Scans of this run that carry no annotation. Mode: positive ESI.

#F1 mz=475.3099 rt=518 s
Strong [40-100%]: [475.307]
Medium [10-40%]: [473.238 473.345]
Weak [0-10%]: [177.112 289.162 334.189 472.240 472.296 472.808 473.296]

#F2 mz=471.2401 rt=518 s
Strong [40-100%]: [471.236]
Medium [10-40%]: [142.938]
Weak [0-10%]: [166.089 195.060 221.136 233.071 311.293 333.187 377.213 391.281]

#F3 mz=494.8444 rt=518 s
Strong [40-100%]: [133.085 177.112 333.181]
Medium [10-40%]: [221.134 377.221 465.224]

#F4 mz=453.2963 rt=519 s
Strong [40-100%]: [453.292]
Medium [10-40%]: [369.292]
Weak [0-10%]: [133.086 144.073 370.296 371.299 450.292 450.785 451.288]

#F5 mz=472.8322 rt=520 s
Strong [40-100%]: [471.236]
Medium [10-40%]: [142.939]
Weak [0-10%]: [133.086 144.076 177.109 221.136 311.296 333.186 377.215 391.281]

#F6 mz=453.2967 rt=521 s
Strong [40-100%]: [453.294]
Medium [10-40%]: [370.296]
Weak [0-10%]: [133.086 144.078 369.293 371.299 450.287 450.781]

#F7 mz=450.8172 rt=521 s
Strong [40-100%]: [369.298]
Medium [10-40%]: [370.299]
Weak [0-10%]: [133.087 277.098 371.303]

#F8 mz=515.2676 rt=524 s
Strong [40-100%]: [515.264]
Weak [0-10%]: [142.939 187.134 193.064 269.247 283.269 395.314 396.314 435.305 513.360]

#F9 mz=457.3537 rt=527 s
Strong [40-100%]: [457.350]
Medium [10-40%]: [337.311]
Weak [0-10%]: [338.318]

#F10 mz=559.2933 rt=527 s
Strong [40-100%]: [559.290]
Weak [0-10%]: [142.938 265.095 439.343 440.341 477.314 479.333 480.344]

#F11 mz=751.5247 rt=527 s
Strong [40-100%]: [751.521]
Weak [0-10%]: [553.266]

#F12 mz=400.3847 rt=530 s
Strong [40-100%]: [311.297 312.298]
Medium [10-40%]: [400.380]
Weak [0-10%]: [311.874 313.300]

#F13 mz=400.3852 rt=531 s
Strong [40-100%]: [311.298 312.299]
Medium [10-40%]: [400.381]
Weak [0-10%]: [311.875 313.301]

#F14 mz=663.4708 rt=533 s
Strong [40-100%]: [663.467]
Weak [0-10%]: [614.892]

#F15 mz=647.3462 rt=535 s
Strong [40-100%]: [647.342]
Weak [0-10%]: [527.391 614.394 614.891 622.377]

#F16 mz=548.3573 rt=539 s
Strong [40-100%]: [548.354]
Weak [0-10%]: [133.087 144.075 177.114 188.103 377.216 427.306 545.394 545.858 546.356]

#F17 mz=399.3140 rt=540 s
Strong [40-100%]: [399.311]
Medium [10-40%]: [311.295]
Weak [0-10%]: [312.299 313.302]

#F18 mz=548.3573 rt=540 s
Strong [40-100%]: [548.353]
Weak [0-10%]: [133.085 144.078 166.093 177.109 377.220 545.361 545.401 545.860]

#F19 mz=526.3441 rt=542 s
Strong [40-100%]: [526.342]
Weak [0-10%]: [133.087 144.077 166.089 199.133 283.260 284.267 311.298 523.837 524.323]

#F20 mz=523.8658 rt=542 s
Strong [40-100%]: [133.084 144.079 177.111 199.134 377.214]

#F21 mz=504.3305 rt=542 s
Strong [40-100%]: [504.328]
Weak [0-10%]: [133.086 144.077 166.088 177.110 333.192 501.323 501.820 502.324 502.379]

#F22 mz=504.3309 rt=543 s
Strong [40-100%]: [504.328]
Weak [0-10%]: [133.086 144.075 177.113 210.116 333.186 501.316 501.383 501.825 502.385]

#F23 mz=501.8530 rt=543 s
Strong [40-100%]: [133.087 144.079 177.112 333.189 377.216 481.276]
Medium [10-40%]: [166.090 221.137]

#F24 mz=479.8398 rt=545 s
Strong [40-100%]: [133.086 144.076 166.086 177.111 233.067 310.310 333.189 377.210]
Medium [10-40%]: [289.161 311.316]

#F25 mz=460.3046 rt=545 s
Strong [40-100%]: [310.311 460.300]
Weak [0-10%]: [144.072 178.117 311.314 333.190 457.293 457.796 458.299 458.353]

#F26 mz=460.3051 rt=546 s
Strong [40-100%]: [460.302]
Medium [10-40%]: [310.309 311.313]
Weak [0-10%]: [144.079 177.111 377.216 457.294 457.352 457.799 458.347]

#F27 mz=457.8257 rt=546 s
Strong [40-100%]: [310.311]
Medium [10-40%]: [133.086 144.076 152.107 177.111 233.073 277.097 333.189 377.214]

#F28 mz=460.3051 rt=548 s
Strong [40-100%]: [310.309 460.301]
Weak [0-10%]: [133.084 311.315 377.224 457.349 457.795 458.300 458.350]

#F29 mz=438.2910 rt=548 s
Strong [40-100%]: [438.289]
Medium [10-40%]: [435.787]
Weak [0-10%]: [277.096 435.285]

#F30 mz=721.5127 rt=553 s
Strong [40-100%]: [721.508]

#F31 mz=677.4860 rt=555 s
Strong [40-100%]: [677.483]

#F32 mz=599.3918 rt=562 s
Strong [40-100%]: [599.388]
Weak [0-10%]: [133.086 177.112]

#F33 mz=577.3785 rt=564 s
Strong [40-100%]: [577.375]
Weak [0-10%]: [133.085 144.075 177.111]

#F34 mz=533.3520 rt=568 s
Strong [40-100%]: [533.347]
Weak [0-10%]: [133.088 177.111 333.190 377.215 530.383 530.815]

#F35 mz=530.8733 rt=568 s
Strong [40-100%]: [133.086 144.074 177.112 289.159 333.184 421.237 529.357]

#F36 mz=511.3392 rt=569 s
Strong [40-100%]: [511.334]
Weak [0-10%]: [133.086 177.115 333.190 377.218 397.272 439.283 508.324 508.824]

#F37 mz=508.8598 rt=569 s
Strong [40-100%]: [133.087 144.080 177.110 377.213]

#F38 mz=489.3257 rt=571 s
Strong [40-100%]: [489.321]
Weak [0-10%]: [133.086 177.114 377.217 421.235 481.263 486.314 486.823 487.316 487.357]

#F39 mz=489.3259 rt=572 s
Strong [40-100%]: [489.321]
Weak [0-10%]: [133.085 144.076 177.107 221.140 333.184 421.235 481.258 486.816 487.824]

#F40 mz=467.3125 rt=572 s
Strong [40-100%]: [467.310]
Weak [0-10%]: [133.085 144.076 226.216 465.318]

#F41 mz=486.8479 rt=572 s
Strong [40-100%]: [133.084 144.074 177.113 333.190 377.212]

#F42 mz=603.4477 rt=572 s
Strong [40-100%]: [603.445]

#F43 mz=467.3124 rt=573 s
Strong [40-100%]: [467.309]
Weak [0-10%]: [226.215 375.201 377.219 464.302 464.803]

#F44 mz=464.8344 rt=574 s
Strong [40-100%]: [133.087 177.113 325.274 442.283]

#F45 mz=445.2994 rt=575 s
Strong [40-100%]: [445.295]
Medium [10-40%]: [233.073 442.788]
Weak [0-10%]: [133.087 311.291 419.243 437.230]

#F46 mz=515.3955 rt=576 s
Strong [40-100%]: [515.394]

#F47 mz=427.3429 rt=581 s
Strong [40-100%]: [427.339]
Medium [10-40%]: [339.327]
Weak [0-10%]: [340.336]

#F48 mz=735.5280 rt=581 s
Strong [40-100%]: [735.524]
Weak [0-10%]: [177.112]

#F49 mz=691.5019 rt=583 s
Strong [40-100%]: [691.497]
Weak [0-10%]: [689.456]

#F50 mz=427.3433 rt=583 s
Strong [40-100%]: [339.326 427.339]
Medium [10-40%]: [340.328]

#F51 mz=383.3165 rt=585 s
Strong [40-100%]: [368.388 383.312]
Medium [10-40%]: [324.365 338.377 350.377]
Weak [0-10%]: [97.104 324.326]

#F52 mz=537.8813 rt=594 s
Strong [40-100%]: [133.087 144.078 177.113]

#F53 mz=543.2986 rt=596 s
Strong [40-100%]: [543.294]
Weak [0-10%]: [142.938 375.285 423.347 463.341 540.871]

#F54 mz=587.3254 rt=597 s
Strong [40-100%]: [587.322]
Weak [0-10%]: [142.938 467.375 468.380 483.374 507.367 543.293]

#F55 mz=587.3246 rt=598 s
Strong [40-100%]: [587.321]
Weak [0-10%]: [142.940 467.368 468.377 507.366 585.435]

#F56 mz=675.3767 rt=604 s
Strong [40-100%]: [675.373]
Weak [0-10%]: [555.418]

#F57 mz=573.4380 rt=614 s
Strong [40-100%]: [573.434]
Weak [0-10%]: [571.425]

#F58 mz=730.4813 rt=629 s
Strong [40-100%]: [730.476]
Weak [0-10%]: [133.086 144.077 166.089 177.113 188.103 314.241 377.208 728.474]

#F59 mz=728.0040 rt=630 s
Strong [40-100%]: [133.085 144.078 166.091 177.111 377.214 429.294]
Medium [10-40%]: [421.243]

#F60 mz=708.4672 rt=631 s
Strong [40-100%]: [708.462]
Weak [0-10%]: [133.083 144.075 166.092 177.106 188.104 377.220 421.242 701.409]

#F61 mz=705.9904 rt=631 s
Strong [40-100%]: [133.086 144.076 166.089 177.111 188.105 221.138 333.189]
Medium [10-40%]: [232.126 377.219 421.232]

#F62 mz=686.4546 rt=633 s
Strong [40-100%]: [686.451]
Weak [0-10%]: [133.086 144.075 166.088 177.111 188.102 333.186 377.213]

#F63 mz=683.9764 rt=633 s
Strong [40-100%]: [144.076 166.091 177.113]
Medium [10-40%]: [133.086 210.119 377.210 378.217 421.240 613.329]

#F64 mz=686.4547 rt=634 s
Strong [40-100%]: [686.448]
Weak [0-10%]: [133.087 144.077 166.088 177.106 421.244]

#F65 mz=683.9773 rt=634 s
Strong [40-100%]: [133.085 144.076 166.090 177.110]

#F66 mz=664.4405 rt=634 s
Strong [40-100%]: [664.435]
Weak [0-10%]: [133.087 144.076 166.089 177.111 188.102 377.215 421.238]

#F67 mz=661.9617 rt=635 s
Strong [40-100%]: [133.087 144.077 166.088 177.111]
Medium [10-40%]: [111.117 188.103 210.113 333.186 377.220]

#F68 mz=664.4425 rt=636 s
Strong [40-100%]: [664.439]
Weak [0-10%]: [111.117 133.089 144.076 166.088 177.112 188.102 377.216 421.239 657.370]

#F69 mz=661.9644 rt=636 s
Strong [40-100%]: [133.088 144.076 166.088 177.112 659.473]
Medium [10-40%]: [188.104 221.137 232.122 377.214 419.220]

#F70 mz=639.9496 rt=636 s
Strong [40-100%]: [133.086 144.076 166.089 177.111 188.103 421.244]
Medium [10-40%]: [210.115 289.166 333.190 377.213]

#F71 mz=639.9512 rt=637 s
Strong [40-100%]: [133.086 144.077 166.089 177.113 333.184]
Medium [10-40%]: [122.069 188.100 210.119 375.204 377.218]

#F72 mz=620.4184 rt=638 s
Strong [40-100%]: [620.412]
Weak [0-10%]: [133.086 166.091 177.113 377.223 421.244 613.359]

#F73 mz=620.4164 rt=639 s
Strong [40-100%]: [620.410]
Weak [0-10%]: [133.085 144.077 166.091 177.111 188.101 210.113 221.136 333.193 377.221]

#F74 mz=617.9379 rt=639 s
Strong [40-100%]: [133.085 144.076 177.111 188.104 615.443]
Medium [10-40%]: [166.090 333.186 377.211 569.314 613.342]

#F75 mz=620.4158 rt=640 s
Strong [40-100%]: [620.410]
Weak [0-10%]: [133.085 134.091 144.076 166.092 177.111 188.104 221.136 333.189]

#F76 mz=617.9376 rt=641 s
Strong [40-100%]: [133.085 144.077 166.088 177.110 569.316 615.443]
Medium [10-40%]: [421.237]

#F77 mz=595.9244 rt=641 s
Strong [40-100%]: [133.086 144.077 166.088 177.112 333.186 377.215 421.236]
Medium [10-40%]: [375.195 419.221 499.365]

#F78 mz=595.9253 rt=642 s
Strong [40-100%]: [133.085 144.077 166.088]
Medium [10-40%]: [124.080 177.113 241.183 333.189 377.215 421.239 523.270]

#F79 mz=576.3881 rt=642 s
Strong [40-100%]: [576.384]
Weak [0-10%]: [133.084 144.076 166.084 177.113 221.141 375.203]

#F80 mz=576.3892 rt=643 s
Strong [40-100%]: [576.384]
Weak [0-10%]: [133.086 144.078 166.089 177.110 377.218 413.280 421.235 437.228 569.317]

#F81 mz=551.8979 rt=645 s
Strong [40-100%]: [133.086 166.091 177.112 188.105 378.218]
Medium [10-40%]: [144.078 221.144]

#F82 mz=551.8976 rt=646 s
Strong [40-100%]: [133.089 144.077 177.114 421.247]

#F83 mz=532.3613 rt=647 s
Strong [40-100%]: [532.358]
Weak [0-10%]: [133.086 144.079 166.094 177.111 377.216 525.288]

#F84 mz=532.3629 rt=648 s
Strong [40-100%]: [532.359]
Medium [10-40%]: [177.108]
Weak [0-10%]: [133.088 144.076 166.090 419.221 481.266]

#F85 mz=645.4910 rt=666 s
Strong [40-100%]: [645.488]
Weak [0-10%]: [644.464]

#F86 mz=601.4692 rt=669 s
Strong [40-100%]: [601.465]
Weak [0-10%]: [599.436]

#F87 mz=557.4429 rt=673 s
Strong [40-100%]: [557.438]
Weak [0-10%]: [555.418]

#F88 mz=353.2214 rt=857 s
Strong [40-100%]: [148.086 230.140]
Medium [10-40%]: [124.085 149.090 231.142]
Weak [0-10%]: [107.059 172.085]

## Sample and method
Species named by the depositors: Homo sapiens
Mass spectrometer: maXis
Sample: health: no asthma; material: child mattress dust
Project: Mattress Dust
Accession: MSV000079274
